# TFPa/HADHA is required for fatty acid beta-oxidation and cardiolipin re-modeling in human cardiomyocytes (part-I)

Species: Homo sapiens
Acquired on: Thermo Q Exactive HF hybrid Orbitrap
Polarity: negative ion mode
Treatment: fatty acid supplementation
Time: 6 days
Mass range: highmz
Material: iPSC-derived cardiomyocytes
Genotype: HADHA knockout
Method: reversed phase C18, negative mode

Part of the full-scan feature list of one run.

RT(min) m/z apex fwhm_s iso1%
6.47 1602.086 1.9e4 4 -
6.47 1463.137 1.8e4 5 -
6.47 1237.847 1.8e4 4 74
6.48 1896.336 2.3e4 4 -
6.48 1518.115 5.0e4 5 92
6.49 1506.124 1.2e5 6 90
6.49 1496.150 7.6e4 3 108
6.49 1462.140 6.3e4 4 -
6.49 1630.135 5.8e4 3 107
6.49 1606.092 4.5e4 3 87
6.49 1611.126 3.2e4 2 97
6.49 1487.153 3.7e4 5 71
6.49 1588.133 3.5e4 3 -
6.49 1579.185 2.2e4 3 50
6.49 1530.126 4.4e4 4 83
6.49 1624.122 2.4e4 3 113
6.50 1557.135 2.4e4 2 56
6.50 1409.891 1.9e4 3 76
6.50 1508.139 1.4e5 6 73
6.50 1486.150 1.1e5 4 -
6.50 1435.126 8.6e4 6 47
6.50 1700.286 8.1e4 3 108
6.50 1574.153 7.2e4 3 110
6.50 1535.160 5.6e4 4 58
6.50 1768.315 4.8e4 2 116
6.50 1565.185 3.3e4 2 43
6.50 1359.824 3.0e4 2 59
6.50 1586.149 2.8e4 3 106
6.50 1589.127 2.5e4 4 -
6.50 1598.144 2.5e4 2 117
6.50 1674.128 1.8e4 2 92
6.50 1656.143 1.7e4 3 93
6.51 1502.154 8.0e4 2 79
6.51 1626.275 7.4e4 4 -
6.51 1602.203 4.6e4 4 81
6.51 1525.134 4.1e4 2 -
6.51 1383.873 3.9e4 4 81
6.51 1325.857 3.6e4 4 -
6.51 1349.868 3.6e4 4 85
6.51 1674.262 2.4e4 2 93
